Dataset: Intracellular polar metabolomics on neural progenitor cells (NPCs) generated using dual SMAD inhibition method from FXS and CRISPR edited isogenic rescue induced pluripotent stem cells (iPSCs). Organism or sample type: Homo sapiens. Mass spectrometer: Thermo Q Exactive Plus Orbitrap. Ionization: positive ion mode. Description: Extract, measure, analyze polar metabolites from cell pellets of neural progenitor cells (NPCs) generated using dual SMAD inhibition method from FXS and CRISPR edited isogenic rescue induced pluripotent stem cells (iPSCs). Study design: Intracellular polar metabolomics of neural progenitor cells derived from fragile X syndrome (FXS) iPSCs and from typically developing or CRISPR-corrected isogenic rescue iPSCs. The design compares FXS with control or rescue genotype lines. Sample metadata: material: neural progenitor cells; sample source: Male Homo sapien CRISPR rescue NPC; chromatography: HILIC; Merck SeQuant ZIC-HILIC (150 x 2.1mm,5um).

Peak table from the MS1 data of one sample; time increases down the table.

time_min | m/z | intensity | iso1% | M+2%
6.94 | 161.096 | 7.5e4 | - | -
6.96 | 114.103 | 4.4e5 | - | -
6.96 | 229.154 | 2.2e5 | - | -
6.96 | 195.106 | 1.9e5 | - | -
6.96 | 161.165 | 1.8e5 | - | -
6.96 | 207.113 | 8.0e4 | - | -
6.99 | 164.067 | 6.5e5 | - | -
6.99 | 255.101 | 2.2e5 | - | -
6.99 | 130.050 | 1.8e5 | - | -
6.99 | 106.100 | 1.1e5 | - | -
6.99 | 184.144 | 9.4e4 | - | -
6.99 | 96.064 | 8.8e4 | - | -
6.99 | 185.165 | 8.7e4 | - | -
6.99 | 184.060 | 7.6e4 | - | -
6.99 | 157.170 | 6.1e4 | - | -
7.01 | 146.099 | 1.7e5 | - | -
7.01 | 128.954 | 1.6e5 | - | -
7.01 | 343.233 | 1.2e5 | - | -
7.01 | 112.095 | 8.9e4 | - | -
7.03 | 141.051 | 2.2e5 | - | -
7.03 | 350.101 | 2.0e5 | - | -
7.03 | 142.106 | 1.0e5 | - | -
7.03 | 252.191 | 9.8e4 | - | -
7.03 | 136.056 | 9.0e4 | - | -
7.03 | 146.093 | 7.4e4 | - | -
7.03 | 115.050 | 6.1e4 | - | -
7.06 | 263.196 | 3.0e5 | - | -
7.06 | 146.129 | 2.7e5 | - | -
7.06 | 146.107 | 1.9e5 | - | -
7.06 | 183.160 | 9.9e4 | - | -
7.06 | 217.118 | 9.4e4 | - | -
7.08 | 102.128 | 4.7e5 | - | -
7.08 | 223.165 | 2.1e5 | - | -
7.08 | 179.064 | 1.7e5 | - | -
7.08 | 275.090 | 9.9e4 | - | -
7.08 | 137.107 | 9.9e4 | - | -
7.08 | 380.148 | 9.3e4 | - | -
7.08 | 128.126 | 9.2e4 | - | -
7.08 | 209.149 | 7.4e4 | - | -
7.11 | 139.018 | 5.3e5 | - | -
7.11 | 163.109 | 2.5e5 | - | -
7.11 | 116.107 | 2.0e5 | - | -
7.11 | 119.118 | 1.6e5 | - | -
7.11 | 103.039 | 1.1e5 | - | -
7.11 | 177.095 | 8.7e4 | - | -
7.11 | 278.247 | 7.9e4 | - | -
7.13 | 179.118 | 1.4e5 | - | -
7.13 | 191.186 | 1.3e5 | - | -
7.13 | 140.126 | 9.2e4 | - | -
7.13 | 253.147 | 8.9e4 | - | -
7.13 | 137.082 | 7.5e4 | - | -
7.13 | 89.071 | 7.3e4 | - | -
7.13 | 120.081 | 6.9e4 | - | -
7.13 | 268.127 | 6.7e4 | - | -
7.13 | 149.107 | 6.4e4 | - | -
7.15 | 102.092 | 4.7e5 | - | -
7.15 | 162.118 | 3.5e5 | - | -
7.15 | 97.992 | 3.3e5 | - | -
7.15 | 146.136 | 2.1e5 | - | -
7.15 | 146.175 | 1.1e5 | - | -
7.15 | 248.233 | 1.1e5 | - | -
7.15 | 112.040 | 9.1e4 | - | -
7.18 | 118.082 | 1.4e5 | - | -
7.18 | 810.131 | 1.3e5 | - | -
7.18 | 385.128 | 1.2e5 | - | -
7.18 | 244.129 | 9.8e4 | - | -
7.18 | 186.160 | 8.8e4 | - | -
7.18 | 186.196 | 8.4e4 | - | -
7.18 | 219.134 | 7.5e4 | - | -
7.18 | 214.107 | 7.5e4 | - | -
7.18 | 114.128 | 6.1e4 | - | -
7.18 | 160.901 | 4.9e4 | - | -
7.20 | 173.092 | 4.5e5 | - | -
7.20 | 125.038 | 3.2e5 | - | -
7.20 | 101.116 | 9.4e4 | - | -
7.20 | 165.067 | 8.5e4 | - | -
7.20 | 105.074 | 7.8e4 | - | -
7.20 | 313.175 | 7.0e4 | - | -
7.20 | 114.078 | 7.0e4 | - | -
7.20 | 117.139 | 6.6e4 | - | -
7.20 | 172.144 | 6.4e4 | - | -
7.20 | 209.128 | 6.1e4 | - | -
7.22 | 105.111 | 4.9e5 | - | -
7.22 | 141.051 | 2.4e5 | - | -
7.22 | 276.066 | 1.5e5 | - | -
7.22 | 416.373 | 1.4e5 | - | -
7.22 | 128.126 | 8.1e4 | - | -
7.22 | 383.217 | 7.6e4 | - | -
7.22 | 220.108 | 7.1e4 | - | -
7.22 | 161.096 | 6.5e4 | - | -
7.22 | 221.186 | 5.4e4 | - | -
7.25 | 261.126 | 4.6e5 | - | -
7.25 | 150.128 | 1.8e5 | - | -
7.25 | 182.092 | 1.2e5 | - | -
7.25 | 101.017 | 9.3e4 | - | -
7.25 | 116.144 | 8.8e4 | - | -
7.25 | 163.098 | 7.2e4 | - | -
7.25 | 156.991 | 5.8e4 | - | -
7.25 | 194.081 | 5.5e4 | - | -
7.27 | 147.022 | 5.7e5 | - | -
